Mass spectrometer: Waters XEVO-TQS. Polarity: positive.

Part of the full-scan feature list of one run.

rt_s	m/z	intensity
8	832.818	3.0e7
10	832.690	2.9e7
10	832.882	2.9e7
13	487.621	3.0e7
16	359.594	3.5e7
17	459.711	2.9e7
19	305.628	3.1e7
24	487.621	3.0e7
26	485.764	3.1e7
26	831.602	2.9e7
27	832.178	3.1e7
29	409.013	3.0e7
29	409.077	3.0e7
31	409.141	3.0e7
31	409.205	2.9e7
33	305.628	3.2e7
34	515.786	3.2e7
35	734.120	3.7e7
35	736.488	3.2e7
37	459.711	3.2e7
38	831.666	3.3e7
41	750.378	3.2e7
45	485.764	3.2e7
45	752.298	3.1e7
46	515.786	3.1e7
49	686.435	2.8e7
51	832.114	3.6e7
51	359.594	3.2e7
51	612.249	3.1e7
54	832.178	3.3e7
54	305.628	2.9e7
55	716.326	3.2e7
56	686.371	3.0e7
57	831.602	3.1e7
58	694.500	3.3e7
58	750.378	3.1e7
67	734.120	3.7e7
67	757.419	3.1e7
69	760.171	3.0e7
72	716.326	3.3e7
72	694.500	3.2e7
72	409.013	3.2e7
74	409.077	3.2e7
77	485.764	3.4e7
77	326.433	3.0e7
78	240.202	2.8e7
81	686.243	3.8e7
81	759.403	3.7e7
81	686.371	3.2e7
82	611.737	3.9e7
82	612.185	3.6e7
82	760.107	3.4e7
82	757.419	3.4e7
82	831.986	3.3e7
82	612.249	3.2e7
82	831.794	3.2e7
82	832.114	3.0e7
83	759.339	3.7e7
83	686.307	3.6e7
83	759.211	3.5e7
83	712.422	3.5e7
83	716.326	3.4e7
83	759.275	3.4e7
83	759.595	3.3e7
85	760.171	2.9e7
86	611.609	3.9e7
87	611.545	3.7e7
87	831.730	3.3e7
87	832.050	3.2e7
87	831.666	3.1e7
87	832.818	2.8e7
88	831.922	3.3e7
93	457.727	7.5e7
93	459.711	5.9e7
93	487.557	5.3e7
93	487.621	5.2e7
93	515.786	4.8e7
93	487.685	4.7e7
93	459.775	4.3e7
94	359.594	5.7e7
94	485.764	5.3e7
95	240.394	4.2e7
95	362.666	3.9e7
95	388.272	3.6e7
95	388.080	3.5e7
95	388.208	3.4e7
95	239.818	3.4e7
95	326.433	3.3e7
96	240.330	5.0e7
96	240.074	4.7e7
96	240.202	4.7e7
96	240.138	4.7e7
96	334.692	4.6e7
96	305.628	4.4e7
96	240.266	4.4e7
96	240.010	4.3e7
96	239.946	4.2e7
96	240.458	4.1e7
96	239.882	3.8e7
96	331.555	3.2e7
102	832.306	2.9e7
102	833.714	2.8e7
102	409.397	2.7e7
103	730.152	3.7e7
103	694.500	3.6e7
103	716.262	2.8e7
104	683.362	2.8e7
105	694.564	3.0e7
106	752.234	4.9e7
106	737.321	4.5e7
106	752.426	3.4e7
106	736.425	3.4e7
106	833.074	3.1e7
106	833.138	2.9e7
107	757.419	3.1e7
109	737.257	5.1e7
109	759.467	3.7e7
109	831.858	3.7e7
109	831.922	3.6e7
109	832.818	3.3e7
110	737.641	5.1e7
110	737.961	5.1e7
110	737.513	4.7e7
110	737.705	4.6e7
110	738.025	4.6e7
110	737.449	4.4e7
110	831.794	3.6e7
110	831.666	3.4e7
110	831.730	3.4e7
110	831.602	3.3e7
110	832.178	3.2e7
111	486.917	5.1e7
111	737.833	4.8e7
111	737.897	4.7e7
111	737.769	4.7e7
111	738.089	4.6e7
111	737.577	4.4e7
111	487.557	4.4e7
111	738.153	4.3e7
111	515.786	4.2e7
111	409.269	4.0e7
111	409.205	3.7e7
111	487.621	3.6e7
111	327.330	3.5e7
111	408.885	3.5e7
111	409.013	3.4e7
111	832.626	3.2e7
112	752.298	4.4e7
112	736.488	4.2e7
112	737.385	4.2e7
112	409.141	3.9e7
112	832.562	3.5e7
112	408.949	3.4e7
112	832.882	3.3e7
112	832.754	3.3e7
112	409.333	3.2e7
113	752.362	3.9e7
114	832.050	3.8e7
114	716.326	3.4e7
115	712.486	3.4e7
117	750.378	4.3e7
118	459.711	3.8e7
118	686.371	3.2e7
119	832.434	3.0e7
120	832.114	3.5e7
120	760.171	3.2e7
123	832.946	2.9e7
129	612.249	3.2e7
133	716.326	3.3e7
135	736.488	3.2e7
135	832.818	3.0e7
141	327.330	3.2e7
142	305.628	3.1e7
145	359.594	3.5e7
145	757.419	3.0e7
147	832.882	3.0e7
151	831.666	3.5e7
152	832.754	2.9e7
156	409.077	3.4e7
161	409.269	3.0e7
162	832.242	3.1e7
164	716.326	3.1e7
164	760.171	3.0e7
164	736.488	3.0e7
167	831.986	3.8e7
167	737.449	3.1e7
167	305.628	2.9e7
175	409.141	3.3e7
175	712.486	3.0e7
179	759.979	3.9e7
179	736.553	3.4e7
179	409.013	3.2e7
179	831.602	3.0e7
182	832.178	3.2e7
183	716.326	3.1e7
188	737.321	3.1e7
191	736.488	3.3e7
191	760.171	3.2e7
191	459.711	3.1e7
191	409.013	2.9e7
192	485.764	3.5e7
195	409.269	3.3e7
195	832.754	3.2e7
199	832.946	2.9e7
200	832.178	2.9e7
201	409.205	3.3e7
201	694.564	3.0e7
203	759.595	3.9e7
203	408.949	3.5e7
203	734.184	3.4e7
203	409.141	3.3e7
203	409.333	2.8e7
204	831.602	3.2e7
204	832.370	3.0e7
206	759.275	3.8e7
209	409.013	3.2e7
209	832.690	3.1e7
209	712.486	2.9e7
211	359.594	3.5e7
211	751.978	3.1e7
212	751.594	3.1e7
212	751.658	3.0e7
214	751.466	3.5e7
214	409.077	3.3e7
214	751.530	3.2e7
215	734.120	3.9e7
215	832.754	3.2e7
215	750.442	3.2e7
215	751.786	3.1e7
215	751.722	3.1e7
217	757.419	3.3e7
217	832.882	3.2e7
219	715.366	1.2e8
219	714.406	1.2e8
219	715.622	9.5e7
219	716.006	9.3e7
219	715.878	9.0e7
219	716.070	8.4e7
219	716.134	7.9e7
219	716.198	6.9e7
219	716.390	4.5e7
220	715.238	1.3e8
220	715.302	1.3e8
220	715.430	1.2e8
220	715.494	9.9e7
220	715.686	9.8e7
220	715.814	9.4e7
220	715.558	9.3e7
220	715.750	9.2e7
220	715.942	8.7e7
220	716.262	5.7e7
220	716.326	5.6e7
220	714.278	4.1e7
220	716.454	3.5e7
222	515.786	3.4e7
222	832.242	2.8e7
225	612.249	4.4e7
225	535.885	4.2e7
225	536.141	4.0e7
225	612.313	4.0e7
225	487.557	3.9e7
226	612.185	4.5e7
226	362.602	3.9e7
226	536.205	3.8e7
226	485.764	3.7e7
226	686.371	3.6e7
226	536.269	3.4e7
227	535.693	4.3e7
227	535.821	4.2e7
227	536.013	4.2e7
227	535.757	3.9e7
227	734.184	3.8e7
227	409.013	3.7e7
227	730.152	3.6e7
227	408.885	3.4e7
227	832.114	3.4e7
227	535.565	3.4e7
227	487.621	3.3e7
227	408.821	3.2e7
227	326.433	2.8e7
228	734.120	4.7e7
228	535.949	4.2e7
228	536.077	3.9e7
228	535.629	3.8e7
228	734.248	3.7e7
228	409.205	3.7e7
228	409.269	3.6e7
228	408.949	3.5e7
228	409.141	3.5e7
228	409.077	3.5e7
228	409.333	3.4e7
228	612.377	3.2e7
228	683.362	2.9e7
231	305.628	3.1e7
233	832.690	3.0e7
233	832.562	2.9e7
235	832.754	3.1e7
236	832.434	3.0e7
238	459.711	3.7e7
243	760.107	3.7e7
248	714.278	5.2e7
248	759.339	3.8e7
249	716.454	4.7e7
251	751.914	5.2e7
251	752.170	3.9e7
255	737.833	5.0e7
255	738.025	4.9e7
255	737.897	4.7e7
256	751.978	4.6e7
256	752.042	4.3e7
256	716.582	3.6e7
257	716.390	5.9e7
257	737.577	4.3e7
258	716.518	4.3e7
258	698.724	4.3e7
258	698.980	4.2e7
258	698.852	4.2e7
258	712.486	4.0e7
258	698.788	3.9e7
259	694.500	3.8e7
259	832.114	3.4e7
260	737.641	4.8e7
260	737.961	4.8e7
260	737.769	4.7e7
260	737.321	4.7e7
260	738.089	4.6e7
260	737.705	4.6e7
260	736.488	4.2e7
260	738.153	4.1e7
260	738.281	3.8e7
262	737.513	4.4e7
262	737.449	4.3e7
262	699.044	4.2e7
262	738.217	3.9e7
262	699.108	3.9e7
262	831.666	3.3e7
263	751.722	4.8e7
263	751.786	4.7e7
263	737.385	4.5e7
263	752.106	4.1e7
263	698.916	4.1e7
264	751.530	5.2e7
264	751.594	4.8e7
265	750.442	5.4e7
265	751.850	5.1e7
265	751.658	4.8e7
265	737.257	4.2e7
265	752.234	3.3e7
270	515.786	3.1e7
276	612.249	3.4e7
280	485.764	3.2e7
281	759.339	3.5e7
281	832.434	3.2e7
283	734.184	3.2e7
284	327.330	3.2e7
286	515.786	3.2e7
288	485.764	3.3e7
290	757.419	3.4e7
291	459.711	3.1e7
299	409.141	3.1e7
305	832.882	3.1e7
306	409.077	3.1e7
307	359.594	4.0e7
307	737.385	3.0e7
308	737.321	3.4e7
308	734.184	3.4e7
308	736.488	3.2e7
308	737.449	3.1e7
311	752.106	3.2e7
311	712.486	2.9e7
315	409.077	3.1e7
315	409.205	2.9e7
319	730.152	3.2e7
322	832.562	3.0e7
324	485.764	3.4e7
324	832.178	3.2e7
326	737.321	3.2e7
326	487.621	3.0e7
327	757.419	3.0e7
330	831.666	3.4e7
332	831.602	3.1e7
336	515.786	3.2e7
336	832.882	2.9e7
339	686.371	3.3e7
339	832.946	3.2e7
350	686.435	3.1e7
351	485.764	3.4e7
355	305.628	3.3e7
356	359.594	3.9e7
356	832.690	3.4e7
358	409.141	3.3e7
359	751.786	3.7e7
359	459.711	3.1e7
359	736.488	3.0e7
363	409.013	3.3e7
364	752.106	3.3e7
366	737.385	3.1e7
367	832.178	3.0e7
368	760.171	3.2e7
368	409.077	3.2e7
